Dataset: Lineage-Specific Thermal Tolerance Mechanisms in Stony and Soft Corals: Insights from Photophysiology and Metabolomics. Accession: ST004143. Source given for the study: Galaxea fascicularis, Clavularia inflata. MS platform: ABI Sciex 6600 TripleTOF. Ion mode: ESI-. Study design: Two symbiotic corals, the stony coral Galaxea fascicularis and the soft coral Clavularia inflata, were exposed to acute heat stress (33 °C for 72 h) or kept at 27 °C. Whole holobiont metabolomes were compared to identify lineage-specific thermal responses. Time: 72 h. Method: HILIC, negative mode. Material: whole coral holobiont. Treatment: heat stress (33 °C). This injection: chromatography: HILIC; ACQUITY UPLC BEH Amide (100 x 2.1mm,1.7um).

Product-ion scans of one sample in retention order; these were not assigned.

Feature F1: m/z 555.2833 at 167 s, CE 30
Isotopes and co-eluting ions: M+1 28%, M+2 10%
strong (>30%): 555.2863
weak (<5%): 225.0067

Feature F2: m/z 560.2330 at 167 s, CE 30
strong (>30%): 555.2844
medium (5-30%): 508.3423 524.2520 522.2534
weak (<5%): 283.2652 524.2838

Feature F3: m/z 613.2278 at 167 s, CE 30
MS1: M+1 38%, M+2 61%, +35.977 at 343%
strong (>30%): 613.2327 356.9897 555.2866
medium (5-30%): 375.0045
weak (<5%): 210.9257 282.9463

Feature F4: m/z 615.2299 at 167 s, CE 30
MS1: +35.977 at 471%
strong (>30%): 615.2387 358.9878 555.2808 565.3978
medium (5-30%): 557.2977 565.3552 579.2931 376.9962 356.9935 565.3328 563.3992 357.9978
weak (<5%): 555.2516

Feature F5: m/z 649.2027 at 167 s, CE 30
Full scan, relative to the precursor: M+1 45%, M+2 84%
strong (>30%): 613.2310
medium (5-30%): 356.9919 611.1641 535.1479
weak (<5%): 613.1583 613.3036

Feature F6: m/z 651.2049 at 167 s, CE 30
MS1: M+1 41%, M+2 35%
strong (>30%): 615.2264 613.2326
medium (5-30%): 356.9887 358.9865
weak (<5%): 611.1906

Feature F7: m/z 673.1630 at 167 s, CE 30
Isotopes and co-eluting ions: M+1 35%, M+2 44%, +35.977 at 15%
strong (>30%): 673.1670 637.1478
medium (5-30%): 637.1735 561.1412 621.4199 621.4527 623.4540 578.1782 637.2461 613.2398 593.1526 356.9843
weak (<5%): 623.4362 593.2193 561.1947 637.2057 613.2044 535.1633

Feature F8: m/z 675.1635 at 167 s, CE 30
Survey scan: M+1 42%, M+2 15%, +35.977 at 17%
strong (>30%): 675.1667 639.1602 637.1431
medium (5-30%): 578.1909 639.2066 637.1770 615.2186 561.1149 624.1644 561.1299
weak (<5%): 637.2479 595.1769 247.0262

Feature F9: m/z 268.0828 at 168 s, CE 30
strong (>30%): 122.0985 75.0143

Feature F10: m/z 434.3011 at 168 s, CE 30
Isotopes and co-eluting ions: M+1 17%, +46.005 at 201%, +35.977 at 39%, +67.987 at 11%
strong (>30%): 255.2311 248.9842 195.9765 142.9701 318.8890 193.9766

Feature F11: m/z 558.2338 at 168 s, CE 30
strong (>30%): 508.3429 522.2596 283.2643
medium (5-30%): 556.5054 520.2529 506.3071 506.3292
weak (<5%): 281.2410 360.1516 506.7308 197.9533 227.0000 508.3742

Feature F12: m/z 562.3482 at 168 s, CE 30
strong (>30%): 143.0722 524.2757 562.3453 524.2471 510.3378 490.2242 436.2720 558.2779 337.3073 526.2569
medium (5-30%): 526.2231 418.2777 436.2632

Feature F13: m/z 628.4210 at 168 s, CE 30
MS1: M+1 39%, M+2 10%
strong (>30%): 409.3146 365.3199 628.4225 218.1011
medium (5-30%): 578.3864 200.0494 578.3442
weak (<5%): 341.2219 554.3309

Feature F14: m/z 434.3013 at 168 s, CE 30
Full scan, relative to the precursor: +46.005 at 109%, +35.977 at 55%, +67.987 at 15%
strong (>30%): 318.8795 255.2307 255.2419
medium (5-30%): 72.9456

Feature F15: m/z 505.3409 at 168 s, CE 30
strong (>30%): 505.3425
medium (5-30%): 237.0567 152.9947
weak (<5%): 403.2650 267.2774

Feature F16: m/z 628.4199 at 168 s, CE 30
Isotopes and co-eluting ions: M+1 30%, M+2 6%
strong (>30%): 409.3109
medium (5-30%): 365.3258 218.1030 236.1149 200.0485 540.2492 590.1787
weak (<5%): 365.3513 311.2725

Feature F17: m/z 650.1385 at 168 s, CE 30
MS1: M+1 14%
strong (>30%): 614.2363 650.1360 612.1683 536.1544
medium (5-30%): 568.1756 357.9894 612.1444 614.1750
weak (<5%): 612.1969

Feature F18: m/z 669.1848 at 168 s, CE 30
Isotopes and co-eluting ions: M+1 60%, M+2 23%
strong (>30%): 533.1503 609.1634 619.4108
medium (5-30%): 565.1625 609.1349 143.0732
weak (<5%): 140.9743

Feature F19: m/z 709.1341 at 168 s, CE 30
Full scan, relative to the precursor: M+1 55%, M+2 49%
strong (>30%): 645.1509 709.1319
medium (5-30%): 673.2017 655.1567 645.1257 645.1357 621.2805 610.1656 609.1539 645.1130 146.8687 579.1369

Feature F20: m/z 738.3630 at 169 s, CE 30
strong (>30%): 688.4388 614.3329 540.2760
medium (5-30%): 94.9244 658.3481 688.3627 596.3242 92.9266 688.3867 650.1484 130.8927
weak (<5%): 570.2798 463.3632

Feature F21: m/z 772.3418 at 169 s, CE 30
strong (>30%): 686.3665
medium (5-30%): 692.4714 128.8915 722.3784 722.3450 686.4312 294.0530 686.4073

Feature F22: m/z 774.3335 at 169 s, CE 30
strong (>30%): 688.3682 756.5295 686.3710 756.5029
medium (5-30%): 130.8882 686.3426 756.4901 724.3291 724.5185 337.2365 724.3712 319.2192
weak (<5%): 722.3463 129.8976

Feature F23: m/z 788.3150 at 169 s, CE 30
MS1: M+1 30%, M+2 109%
strong (>30%): 738.3126 702.3370
medium (5-30%): 144.8666 310.0345 770.5114
weak (<5%): 738.3615

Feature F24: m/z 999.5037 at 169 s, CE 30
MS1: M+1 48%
strong (>30%): 999.5099
weak (<5%): 961.4797 963.5520

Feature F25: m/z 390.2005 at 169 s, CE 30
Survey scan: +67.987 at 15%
strong (>30%): 255.2373 224.1424
medium (5-30%): 200.1372 164.0654

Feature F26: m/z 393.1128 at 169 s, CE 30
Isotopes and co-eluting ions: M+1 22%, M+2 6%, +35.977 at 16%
strong (>30%): 243.1103 267.1074 98.0605 193.0596 164.0710
medium (5-30%): 190.0486 164.0759 147.0516 118.0648 194.0694

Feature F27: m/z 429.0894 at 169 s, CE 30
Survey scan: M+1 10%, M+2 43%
strong (>30%): 347.1248 164.0681 243.1048 393.2173
medium (5-30%): 201.1002 250.0525 297.1338 317.1090 287.0872 195.9811 297.1193

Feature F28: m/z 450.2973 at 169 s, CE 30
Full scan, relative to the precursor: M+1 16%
strong (>30%): 450.2946
medium (5-30%): 196.0361 140.0087 153.0002

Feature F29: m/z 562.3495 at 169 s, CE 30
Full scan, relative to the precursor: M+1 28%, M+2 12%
strong (>30%): 524.2600 143.0716 436.2879 526.2571 562.3557
medium (5-30%): 562.3443 284.2660 526.2751 524.2948

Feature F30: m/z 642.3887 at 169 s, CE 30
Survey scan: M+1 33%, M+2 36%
strong (>30%): 592.3983
medium (5-30%): 143.0728
weak (<5%): 592.4377

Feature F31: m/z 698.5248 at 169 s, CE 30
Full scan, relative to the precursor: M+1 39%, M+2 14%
strong (>30%): 698.5239
medium (5-30%): 648.4078 648.4338
weak (<5%): 662.1811

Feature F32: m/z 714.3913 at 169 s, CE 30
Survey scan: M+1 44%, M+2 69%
strong (>30%): 628.4194
medium (5-30%): 409.3130 664.4312 583.3745 678.4128
weak (<5%): 698.5190 218.1060 365.3208 439.3608 678.4305 662.4193 620.0916

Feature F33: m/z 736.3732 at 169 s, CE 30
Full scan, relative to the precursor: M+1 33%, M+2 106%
strong (>30%): 686.3826 628.4318 92.9292
weak (<5%): 94.9244

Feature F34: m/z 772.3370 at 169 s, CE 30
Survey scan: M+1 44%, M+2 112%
strong (>30%): 686.3698 686.3476 128.8916
medium (5-30%): 722.3546 686.3942 736.3224 722.3271
weak (<5%): 294.0577

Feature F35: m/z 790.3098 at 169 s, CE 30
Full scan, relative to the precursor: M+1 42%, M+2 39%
strong (>30%): 740.3328 146.8662 738.3326 693.2606
medium (5-30%): 740.3186 144.8714 740.2861 740.5305 704.3168 310.0505

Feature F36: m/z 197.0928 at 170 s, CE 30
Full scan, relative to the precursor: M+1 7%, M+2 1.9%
strong (>30%): 59.0158

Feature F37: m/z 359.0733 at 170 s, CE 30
strong (>30%): 302.9283 279.1131 265.1445
medium (5-30%): 59.0172

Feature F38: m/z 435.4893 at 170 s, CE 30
strong (>30%): 142.9690

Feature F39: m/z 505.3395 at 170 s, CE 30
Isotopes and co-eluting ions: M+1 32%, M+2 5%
strong (>30%): 505.3398
medium (5-30%): 152.9959 267.2754 237.0627
weak (<5%): 403.2592 267.2652 78.9565

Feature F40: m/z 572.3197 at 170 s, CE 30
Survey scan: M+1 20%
strong (>30%): 301.2164 536.2307 520.3218 522.4007 257.2309
medium (5-30%): 536.2041 520.3032 218.1056 522.3380 505.3427 522.3741
weak (<5%): 120.0100

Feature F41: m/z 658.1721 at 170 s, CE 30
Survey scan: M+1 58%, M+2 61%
strong (>30%): 658.1756
medium (5-30%): 590.1721 546.1780 578.2003 622.1978
weak (<5%): 518.1831 520.2064 548.1851 622.1761 547.1701 520.2300 78.9591 248.9730

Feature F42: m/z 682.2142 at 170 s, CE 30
strong (>30%): 630.4403 590.1671 546.1745 410.3157
medium (5-30%): 411.3185 578.2073 658.4957 630.3954 578.1744 547.1843 658.1591 629.4233 518.1660 411.2986 585.3712
weak (<5%): 546.1984 520.2172

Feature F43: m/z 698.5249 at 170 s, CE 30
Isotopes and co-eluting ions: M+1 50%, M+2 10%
strong (>30%): 698.5246
medium (5-30%): 181.0442
weak (<5%): 648.4089 574.2543 483.3969 195.9725 648.4222 142.9674

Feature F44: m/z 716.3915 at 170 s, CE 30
strong (>30%): 628.4243 409.3124 630.4238
medium (5-30%): 583.3444 585.3678 678.4192 666.4213 218.0962
weak (<5%): 666.4635 630.4391 626.4115 365.3271 680.4090 664.4418 628.4682 666.4478

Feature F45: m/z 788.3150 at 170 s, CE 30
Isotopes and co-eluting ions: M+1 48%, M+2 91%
strong (>30%): 738.3260 144.8681
medium (5-30%): 310.0357 738.2928 738.3650
weak (<5%): 130.8927

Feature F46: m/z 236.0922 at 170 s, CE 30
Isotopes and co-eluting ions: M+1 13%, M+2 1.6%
strong (>30%): 88.0419

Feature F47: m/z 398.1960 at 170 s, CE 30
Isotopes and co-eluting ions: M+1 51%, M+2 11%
strong (>30%): 320.1565 126.0568 43.0225 163.1107 57.0341
medium (5-30%): 108.0421

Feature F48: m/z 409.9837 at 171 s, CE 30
strong (>30%): 197.9714 195.9743 193.9855 140.9731 197.9631

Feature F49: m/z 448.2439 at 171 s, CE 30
strong (>30%): 448.2506 362.2374

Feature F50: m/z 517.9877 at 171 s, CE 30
strong (>30%): 466.3273
medium (5-30%): 142.9717
weak (<5%): 248.9753 356.9745

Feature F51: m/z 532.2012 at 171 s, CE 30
strong (>30%): 496.2249 480.3103 494.2275 255.2314 527.2579
medium (5-30%): 482.3227 197.9582 199.9544
weak (<5%): 480.3723

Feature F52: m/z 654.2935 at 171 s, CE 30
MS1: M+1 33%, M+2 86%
strong (>30%): 604.3132 92.9288 592.4106 618.1733 568.2913
medium (5-30%): 130.8880 385.1932

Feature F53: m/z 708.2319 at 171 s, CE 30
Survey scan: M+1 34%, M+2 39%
strong (>30%): 146.8667 658.2443 620.2555 622.2711 656.2350
medium (5-30%): 144.8780
weak (<5%): 658.2172 620.2791 120.0139

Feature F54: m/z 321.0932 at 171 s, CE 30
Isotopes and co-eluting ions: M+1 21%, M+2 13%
strong (>30%): 235.0951
medium (5-30%): 46.9959

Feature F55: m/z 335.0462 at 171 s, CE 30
strong (>30%): 260.9252

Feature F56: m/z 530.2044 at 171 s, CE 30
strong (>30%): 480.3108 255.2315 494.2326
medium (5-30%): 436.2810
weak (<5%): 224.0680 196.0435 333.2700

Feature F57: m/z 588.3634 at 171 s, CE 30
strong (>30%): 311.3021 536.3616 536.3918 434.4846
medium (5-30%): 142.9682
weak (<5%): 140.9769

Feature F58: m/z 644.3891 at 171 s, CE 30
strong (>30%): 592.3903 592.4103 532.1661 594.3979
medium (5-30%): 143.0688 608.1831 608.1972 536.3750 608.1537 532.1830 592.3611

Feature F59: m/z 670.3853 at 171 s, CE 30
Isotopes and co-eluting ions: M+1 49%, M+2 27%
strong (>30%): 620.3885 620.4337
medium (5-30%): 611.5082 607.9581 618.4124 610.6080 607.0692 612.2632 108.9007 610.1573 608.9620 605.6248 605.9391 582.2607 153.0568 611.9490 606.3382 606.6379

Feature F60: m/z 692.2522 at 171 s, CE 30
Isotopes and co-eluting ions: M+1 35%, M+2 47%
strong (>30%): 604.2866 606.2963 606.2732
medium (5-30%): 130.8893 640.2644 610.1677 566.9907
weak (<5%): 604.3443 128.8889

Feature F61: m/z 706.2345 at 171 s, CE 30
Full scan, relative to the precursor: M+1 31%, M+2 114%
strong (>30%): 144.8706 656.2369
medium (5-30%): 620.2433 606.2760 310.0265 310.0419
weak (<5%): 620.2631

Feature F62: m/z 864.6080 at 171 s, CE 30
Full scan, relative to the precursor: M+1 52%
strong (>30%): 864.6135 805.6049
medium (5-30%): 694.4625 805.5709 805.6380 405.2925 303.2335

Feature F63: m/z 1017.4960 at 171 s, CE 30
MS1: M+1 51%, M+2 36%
strong (>30%): 1017.4877
medium (5-30%): 921.5070 903.5124
weak (<5%): 981.5410 494.9226 494.3421

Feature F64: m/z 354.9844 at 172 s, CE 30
strong (>30%): 244.0928 241.1213 243.2948 244.2442 240.8850 89.9734 245.1116
medium (5-30%): 243.0810 72.9468

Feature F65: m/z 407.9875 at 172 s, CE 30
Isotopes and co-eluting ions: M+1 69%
strong (>30%): 140.9744 246.9877 86.0281 195.9793 142.9692

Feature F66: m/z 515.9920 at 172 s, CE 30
strong (>30%): 466.3308
medium (5-30%): 142.9734 301.9863 464.2988
weak (<5%): 195.9750 250.9734 193.9798 356.9897 480.2878 462.9965

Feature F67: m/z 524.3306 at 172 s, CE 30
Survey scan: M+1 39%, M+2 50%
strong (>30%): 474.3351 255.2377 464.3124
medium (5-30%): 218.1067 197.9744 474.3706 255.2162
weak (<5%): 125.9481

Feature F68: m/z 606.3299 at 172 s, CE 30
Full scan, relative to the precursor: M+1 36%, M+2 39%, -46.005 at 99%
strong (>30%): 556.3453 331.2634
medium (5-30%): 520.3185 329.2596 301.2213
weak (<5%): 327.2307 554.3171 331.3905

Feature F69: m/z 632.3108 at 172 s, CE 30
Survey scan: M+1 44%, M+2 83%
strong (>30%): 546.3422 327.2344
medium (5-30%): 283.2413 501.2888

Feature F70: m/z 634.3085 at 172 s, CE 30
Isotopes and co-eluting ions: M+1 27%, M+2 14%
strong (>30%): 546.3455 327.2318
medium (5-30%): 283.2419
weak (<5%): 548.3433 501.2937 596.3523 548.3642

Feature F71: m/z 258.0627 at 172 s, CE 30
strong (>30%): 214.9188

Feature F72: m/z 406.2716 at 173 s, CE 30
strong (>30%): 140.9728 227.1983

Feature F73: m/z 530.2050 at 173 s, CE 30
strong (>30%): 480.3134 255.2361 494.2273
weak (<5%): 480.3708 242.0811 197.9538 253.9881

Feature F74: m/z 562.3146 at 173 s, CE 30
strong (>30%): 508.3415 421.2668 524.2535 437.2783
medium (5-30%): 283.2758 143.0732 510.3381 558.3230
